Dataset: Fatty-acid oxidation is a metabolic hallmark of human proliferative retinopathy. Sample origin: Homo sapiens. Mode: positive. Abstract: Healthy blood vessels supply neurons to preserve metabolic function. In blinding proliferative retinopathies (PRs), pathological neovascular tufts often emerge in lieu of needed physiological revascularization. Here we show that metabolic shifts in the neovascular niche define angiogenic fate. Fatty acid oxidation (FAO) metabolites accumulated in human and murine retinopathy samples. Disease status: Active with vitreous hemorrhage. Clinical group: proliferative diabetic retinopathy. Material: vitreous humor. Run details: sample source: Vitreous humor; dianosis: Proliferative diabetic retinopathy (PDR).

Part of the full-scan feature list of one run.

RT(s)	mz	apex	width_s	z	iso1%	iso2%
318	300.202	8.0e5	7	1	14	-
318	451.164	5.7e5	4	1	19	-
318	616.177	2.7e5	10	1	36	-
318	188.054	2.5e5	4	-	-	-
318	128.071	1.3e5	5	-	-	-
318	125.071	1.1e5	21	-	-	-
319	181.072	8.9e5	2	-	-	-
319	166.072	6.9e5	7	-	-	-
319	306.081	1.1e5	6	-	-	-
320	172.956	9.2e5	4	-	-	-
320	159.969	5.4e5	3	-	-	-
320	174.953	2.9e5	4	-	-	-
320	462.353	2.7e5	3	2	47	-
320	183.988	2.6e5	4	-	-	-
320	139.963	2.4e5	4	-	-	-
320	97.969	2.4e5	4	-	-	-
320	111.020	2.2e5	3	-	-	-
320	89.507	1.8e5	3	-	-	-
320	99.014	1.4e5	2	-	-	-
320	97.514	1.4e5	2	-	-	-
320	154.990	5.4e5	4	-	-	-
321	114.091	1.4e6	29	1	6	-
321	178.090	3.7e5	5	-	-	-
321	214.094	2.1e5	5	-	-	-
321	265.118	1.6e5	2	-	-	-
321	181.072	1.8e6	4	1	6	-
321	74.096	1.3e6	26	-	-	-
321	221.064	7.6e5	5	1	8	-
322	199.082	1.2e6	5	1	7	-
322	364.121	1.0e6	3	1	12	-
322	157.072	3.9e5	5	-	-	-
322	245.074	3.5e5	6	-	-	-
322	214.084	2.5e5	20	-	-	-
322	342.139	1.8e5	3	-	-	-
322	243.046	1.7e5	3	-	-	-
322	455.345	2.1e5	5	2	64	-
323	138.995	1.4e6	2	-	-	-
323	113.964	1.3e6	2	-	-	-
323	159.969	9.0e5	2	-	-	-
323	154.990	8.6e5	2	-	-	-
323	174.953	7.0e5	2	-	-	-
323	180.990	6.4e5	3	-	-	-
323	131.930	6.4e5	2	-	-	-
323	111.020	4.7e5	2	-	-	-
323	139.963	4.4e5	3	-	-	-
323	139.988	4.3e5	2	-	-	-
323	97.969	3.9e5	3	-	-	-
323	89.507	3.5e5	3	-	-	-
323	181.988	3.4e5	2	-	-	-
323	186.981	3.1e5	2	-	-	-
323	213.983	2.6e5	3	-	-	-
323	143.959	2.5e5	2	-	-	-
323	140.996	2.4e5	3	-	-	-
323	224.012	2.2e5	3	-	-	-
323	140.962	2.2e5	2	-	-	-
323	183.986	2.2e5	2	-	-	-
323	112.018	1.9e5	3	-	-	-
323	99.512	1.9e5	3	-	-	-
323	133.927	1.5e5	6	-	-	-
323	174.957	1.5e5	4	-	-	-
323	209.165	5.3e5	2	1	13	-
323	226.111	2.3e5	6	-	-	-
323	505.389	1.4e5	5	2	74	-
324	228.173	3.2e5	4	-	-	-
325	163.042	1.0e6	5	1	7	5
325	209.165	5.1e5	2	1	13	-
325	249.157	5.0e5	4	1	10	-
325	776.559	1.3e5	5	1	66	-
325	312.130	6.0e5	5	1	11	-
325	522.597	5.8e5	4	1	43	7
325	334.112	5.1e5	5	1	13	-
325	159.030	4.1e5	41	-	-	-
325	133.032	1.9e5	5	-	-	-
325	77.039	1.2e5	6	-	-	-
326	180.088	3.6e5	4	-	-	-
326	752.559	2.7e5	4	1	46	-
326	750.543	1.8e5	5	1	41	-
326	494.566	1.8e5	4	1	40	-
326	748.527	1.4e5	3	1	51	-
327	155.054	3.7e5	4	-	-	-
327	260.053	1.4e5	10	-	-	-
327	724.527	1.6e5	3	1	50	-
328	248.064	6.9e5	4	1	10	-
328	138.055	3.4e5	10	-	-	-
328	141.004	1.1e5	6	-	-	-
329	174.039	1.1e6	4	1	5	-
329	226.082	9.5e5	4	1	10	4
329	112.050	3.5e5	5	-	-	-
329	668.619	1.6e5	3	1	50	-
329	291.105	1.5e5	9	-	-	-
329	111.020	1.3e5	3	-	-	-
329	152.057	1.2e6	4	-	-	-
329	86.060	2.0e5	6	-	-	-
329	168.065	1.3e5	13	-	-	-
330	138.995	6.6e5	2	-	-	-
330	172.956	4.9e5	2	-	-	-
330	113.964	4.1e5	3	-	-	-
330	154.990	2.6e5	2	-	-	-
330	159.969	2.6e5	3	-	-	-
330	139.988	2.4e5	2	-	-	-
330	214.084	2.0e5	5	-	-	-
330	484.366	1.7e5	4	2	64	-
330	640.588	1.3e5	4	1	39	-
331	183.113	9.8e5	4	1	9	-
331	186.076	5.3e5	10	-	-	-
331	347.095	1.2e5	9	-	-	-
331	364.121	9.2e5	3	1	13	-
331	204.087	9.2e5	10	1	7	-
331	265.118	5.1e5	2	-	-	-
331	203.053	3.8e5	4	-	-	-
331	222.097	3.6e5	7	1	10	-
331	147.076	3.5e5	2	-	-	-
331	342.139	2.6e5	3	-	-	-
331	137.046	2.3e5	3	-	-	-
331	245.074	2.2e5	2	-	-	-
331	153.066	2.0e5	3	-	-	-
331	126.055	1.6e5	13	-	-	-
331	267.155	1.3e5	6	-	-	-
331	202.068	1.2e5	3	-	-	-
332	138.995	1.0e6	2	-	-	-
332	172.956	1.0e6	2	-	-	-
332	110.020	9.1e5	2	-	-	-
332	113.964	8.4e5	2	-	-	-
332	98.512	6.7e5	2	-	-	-
332	154.990	5.5e5	2	-	-	-
332	184.986	4.4e5	2	-	-	-
332	159.969	3.8e5	2	-	-	-
332	139.988	3.4e5	2	-	-	-
332	131.930	3.0e5	3	-	-	-
332	174.953	2.7e5	2	-	-	-
332	180.990	2.6e5	3	-	-	-
332	97.969	1.7e5	3	-	-	-
332	186.981	1.4e5	2	-	-	-
332	477.358	1.9e5	4	2	53	-
333	173.128	1.8e5	5	-	-	-
333	527.403	1.6e5	4	2	71	-
333	106.050	1.2e5	6	-	-	-
333	351.069	4.2e5	8	1	11	9
333	330.139	3.3e5	9	-	-	-
333	393.240	2.7e5	6	-	-	-
333	295.102	2.6e5	8	1	13	11
333	139.042	2.2e5	6	-	-	-
333	301.139	1.6e5	7	-	-	-
333	358.171	1.2e5	5	-	-	-
334	376.267	1.5e5	9	1	26	-
334	718.538	1.4e5	4	1	55	-
334	138.995	1.7e6	2	-	-	-
334	113.964	1.3e6	2	-	-	-
334	159.969	1.3e6	2	-	-	-
334	154.990	9.5e5	2	-	-	-
334	180.990	7.3e5	2	-	-	-
334	174.953	5.8e5	2	-	-	-
334	131.930	4.9e5	4	-	-	-
334	139.988	4.9e5	2	-	-	-
334	139.963	4.4e5	3	-	-	-
334	186.981	3.8e5	2	-	-	-
334	181.988	3.4e5	2	-	-	-
334	143.959	2.9e5	3	-	-	-
334	140.996	2.9e5	3	-	-	-
334	140.962	2.5e5	3	-	-	-
334	214.084	1.9e5	10	-	-	-
334	200.972	1.6e5	72	-	-	-
335	364.121	4.8e5	2	-	-	-
335	214.094	1.5e5	4	-	-	-
336	144.982	1.8e6	2	-	-	-
336	136.062	3.2e5	4	-	-	-
336	214.095	1.9e5	16	-	-	-
336	217.107	8.1e5	53	-	-	-
336	181.053	5.1e5	5	-	-	-
336	203.035	4.5e5	5	1	7	-
336	163.042	2.2e5	5	-	-	-
338	326.378	6.2e5	4	1	20	-
339	214.095	1.9e5	6	-	-	-
340	138.995	1.1e6	2	-	-	-
340	113.964	8.3e5	2	-	-	-
340	172.956	7.9e5	2	-	-	-
340	110.020	6.9e5	2	-	-	-
340	154.990	5.0e5	2	-	-	-
340	98.512	4.6e5	3	-	-	-
340	139.988	4.0e5	2	-	-	-
340	159.969	3.7e5	2	-	-	-
340	131.930	2.5e5	2	-	-	-
340	180.990	2.4e5	2	-	-	-
340	174.953	2.2e5	4	-	-	-
340	97.969	2.1e5	5	-	-	-
340	140.996	1.7e5	2	-	-	-
340	186.981	1.7e5	2	-	-	-
340	143.959	1.5e5	2	-	-	-
340	111.020	1.4e5	2	-	-	-
340	344.228	9.8e5	6	1	13	-
340	367.238	6.5e5	4	1	22	-
340	327.201	4.1e5	6	1	13	-
341	360.362	3.6e5	5	1	23	-
341	298.347	1.2e6	4	1	19	-
341	337.248	1.3e5	3	-	-	-
341	236.201	1.3e5	4	-	-	-
342	277.089	1.5e6	6	1	9	2
342	549.416	1.6e5	4	2	78	-
342	499.372	1.5e5	4	2	56	-
343	141.959	1.6e6	2	-	-	-
343	162.076	9.4e5	14	1	6	19
343	110.020	5.9e5	2	-	-	-
343	172.956	4.3e5	2	-	-	-
343	138.995	4.1e5	2	-	-	-
343	364.121	3.9e5	3	-	-	-
343	98.512	3.4e5	2	-	-	-
343	113.964	2.7e5	2	-	-	-
343	154.990	2.0e5	2	-	-	-
343	332.331	1.7e6	5	1	21	2
344	585.271	6.1e5	4	1	35	-
344	299.162	3.9e5	4	1	15	-
344	414.431	2.0e5	4	1	31	-
344	495.156	1.2e5	7	1	28	-
344	214.095	1.6e5	7	-	-	-
345	138.995	8.1e5	2	-	-	-
345	110.020	6.9e5	2	-	-	-
345	126.091	6.9e5	2	-	-	-
345	113.964	6.4e5	2	-	-	-
345	172.956	6.1e5	2	-	-	-
345	270.316	5.9e5	4	1	22	-
345	98.512	5.2e5	2	-	-	-
345	154.990	3.8e5	3	-	-	-
345	139.988	3.3e5	2	-	-	-
345	159.969	3.2e5	2	-	-	-
345	180.990	2.0e5	4	-	-	-
345	174.953	1.7e5	5	-	-	-
345	186.981	1.7e5	2	-	-	-
345	355.190	1.6e5	8	1	29	-
345	140.996	1.6e5	3	-	-	-
345	143.959	1.5e5	2	-	-	-
345	111.020	1.1e5	3	-	-	-
346	118.065	1.3e6	39	-	-	-
346	453.167	1.2e6	8	1	25	-
346	435.157	7.2e5	8	1	23	4
346	140.038	3.0e5	5	-	-	-
346	214.084	1.7e5	9	-	-	-
346	386.399	1.3e5	4	1	25	-
346	167.074	1.2e5	6	-	-	-
346	304.300	1.3e6	4	1	19	-
346	517.138	1.7e5	7	-	-	-
346	535.400	1.3e5	10	2	71	-
347	125.107	1.0e6	5	1	8	-
347	143.118	5.2e5	5	1	10	-
347	207.110	1.4e5	5	-	-	-
347	141.959	1.2e6	2	-	-	-
347	138.995	3.4e5	2	-	-	-
347	113.964	2.1e5	2	-	-	-
348	364.121	1.8e6	2	1	12	-
348	112.050	9.8e5	4	1	3	-
348	175.071	3.2e5	4	-	-	-
348	258.109	2.4e5	4	-	-	-
348	186.125	1.5e5	4	-	-	-
348	342.140	3.9e5	2	-	-	-
348	203.053	3.6e5	3	-	-	-
348	280.090	2.9e5	4	-	-	-
348	265.118	1.5e5	3	-	-	-
348	130.050	1.2e5	4	-	-	-
349	262.180	3.6e5	16	-	-	-
349	306.002	2.0e5	5	-	-	-
349	320.204	1.4e5	17	1	29	-
349	262.038	1.1e6	5	1	9	3
349	217.107	6.8e5	3	-	-	-
349	296.169	2.7e5	4	1	10	-
349	147.076	1.2e5	4	-	-	-
350	246.095	1.3e6	5	1	8	-
350	224.113	2.9e5	6	1	11	-
351	286.310	2.5e5	3	1	21	-
351	571.429	2.0e5	4	2	52	-
351	139.050	1.7e5	6	-	-	-
351	358.368	1.3e5	5	1	25	-
352	188.054	2.9e5	4	-	-	-
352	217.068	2.0e5	6	-	-	-
352	228.269	1.9e5	4	1	23	-
352	182.048	1.4e5	4	-	-	-
352	340.394	4.9e5	4	1	27	-
353	110.020	6.6e5	2	-	-	-
353	138.995	5.7e5	2	-	-	-
353	98.512	5.4e5	3	-	-	-
353	113.964	4.8e5	2	-	-	-
353	172.956	4.1e5	2	-	-	-
353	159.969	3.9e5	4	-	-	-
353	184.985	3.4e5	2	-	-	-
353	202.216	2.5e5	3	-	-	-
353	139.988	2.1e5	2	-	-	-
353	256.263	1.5e5	5	1	21	-
353	140.996	1.2e5	5	-	-	-
353	346.332	1.2e5	4	-	-	-
354	192.074	3.0e5	3	-	-	-
354	300.290	1.1e5	6	-	-	-
354	258.279	8.3e5	4	1	16	-
354	244.206	1.2e5	3	-	-	-
355	245.074	4.8e5	5	-	-	-
355	364.121	3.9e5	3	-	-	-
355	180.087	1.3e5	3	-	-	-
355	312.362	7.9e5	4	1	20	-
355	430.389	7.6e5	4	1	26	-
355	233.190	2.9e5	4	1	16	-
355	242.284	2.3e5	10	1	19	-
355	413.178	1.1e5	3	-	-	-
356	200.237	8.2e5	3	1	13	-
356	186.222	5.2e5	17	1	12	-
356	244.264	2.3e5	4	1	19	-
356	272.258	2.1e5	4	1	17	-
356	557.413	1.5e5	13	2	60	-
356	282.049	1.3e5	4	-	-	-
356	266.075	1.5e6	4	1	10	-
356	245.186	5.2e5	5	1	10	-
356	428.373	3.0e5	4	1	28	-
356	487.178	2.3e5	3	-	-	-
356	358.238	1.8e5	3	1	20	-
357	244.093	1.0e6	5	1	10	-
357	304.300	2.4e5	4	-	-	-
357	318.300	2.1e5	7	1	32	-
357	89.034	1.6e5	5	-	-	-
357	360.113	5.3e5	4	1	24	-
358	330.206	8.5e5	3	1	21	-
358	388.254	6.9e5	5	1	17	-
358	340.259	1.3e5	5	-	-	-
358	146.081	6.8e5	10	1	7	-
358	402.358	6.6e5	4	1	25	-
358	409.179	2.4e5	4	1	22	-
358	125.986	2.1e5	56	-	-	-
358	371.227	1.4e5	6	-	-	-
359	364.121	1.1e6	3	-	-	-
359	300.165	5.4e5	2	-	-	-
359	284.331	5.0e5	4	1	21	-
359	114.066	4.2e5	2	-	-	-
359	85.028	1.7e5	6	-	-	-
359	147.076	1.7e5	2	-	-	-
359	153.058	1.5e5	3	-	-	-
359	144.066	1.5e5	2	-	-	-
359	145.050	1.5e5	7	-	-	-
359	224.113	1.4e5	2	-	-	-
359	202.069	1.4e5	2	-	-	-
359	203.102	1.3e5	4	-	-	-
359	212.118	1.2e5	4	-	-	-
359	152.043	5.4e5	2	-	-	-
359	167.013	1.5e5	67	-	-	-
359	593.442	1.2e5	5	2	98	-
360	231.170	1.3e6	4	1	11	-
360	293.063	2.7e5	6	1	14	-
360	288.290	5.0e5	4	1	15	-
360	122.096	2.6e5	53	-	-	-
360	80.948	1.8e5	31	-	-	-
360	185.103	1.6e5	3	-	-	-
361	152.043	8.2e5	3	-	-	-
361	230.140	6.3e5	83	-	-	-
361	290.269	6.9e5	5	1	16	-
361	135.003	1.1e5	14	-	-	-
362	339.207	1.0e6	3	1	19	-
362	278.248	8.9e5	4	1	18	-
362	219.174	3.0e5	4	1	13	-
363	217.155	1.2e6	4	1	10	-
363	165.113	6.3e5	58	-	-	-
363	244.227	1.6e5	4	-	-	-
363	274.274	1.2e5	4	-	-	-
363	263.074	6.0e5	7	1	8	-
364	579.426	1.7e5	15	2	60	-
364	221.045	1.2e6	6	1	6	4
364	294.243	1.4e5	3	-	-	-
365	199.063	5.1e5	5	-	-	-
365	188.152	4.8e5	4	1	10	-
365	200.201	1.6e5	4	-	-	-
365	128.131	1.2e5	4	-	-	-
365	295.001	1.1e5	5	-	-	-
365	364.121	9.1e5	5	1	12	-
365	289.227	6.9e5	4	1	18	-
365	112.050	4.1e5	3	-	-	-
365	342.139	1.2e5	5	-	-	-
366	146.980	1.7e6	11	-	-	-
366	124.087	1.4e6	6	-	-	-
366	87.055	6.0e5	8	-	-	-
366	295.151	4.0e5	3	-	-	-
366	108.011	3.2e5	5	-	-	-
366	258.109	2.8e5	3	-	-	-
366	251.037	2.1e5	4	-	-	-
366	398.033	1.9e5	4	-	-	-
366	273.019	1.8e5	3	-	-	-
366	441.997	1.7e5	4	-	-	-
366	523.048	1.5e5	3	-	-	-
366	251.075	1.4e5	5	-	-	-
366	463.979	1.3e5	5	-	-	-
366	162.041	1.2e5	4	-	-	-
366	148.004	8.2e5	5	-	-	-
366	280.090	2.9e5	4	-	-	-
366	420.015	2.5e5	5	-	-	-
366	307.100	2.5e5	6	1	13	-
366	360.150	1.4e5	7	-	-	-
367	182.190	5.6e5	4	1	11	-
367	316.982	2.5e5	7	-	-	-
367	327.207	2.3e5	3	1	25	-
367	169.986	1.2e6	8	-	-	-
367	381.079	2.6e5	6	1	13	-
367	127.095	2.1e5	4	-	-	-
368	157.170	1.8e5	4	-	-	-
368	512.102	1.5e5	6	-	-	-
368	327.337	1.4e5	4	-	-	-
368	262.238	1.2e5	4	-	-	-
368	615.455	1.5e5	5	2	71	-
369	300.290	2.9e5	3	1	17	-
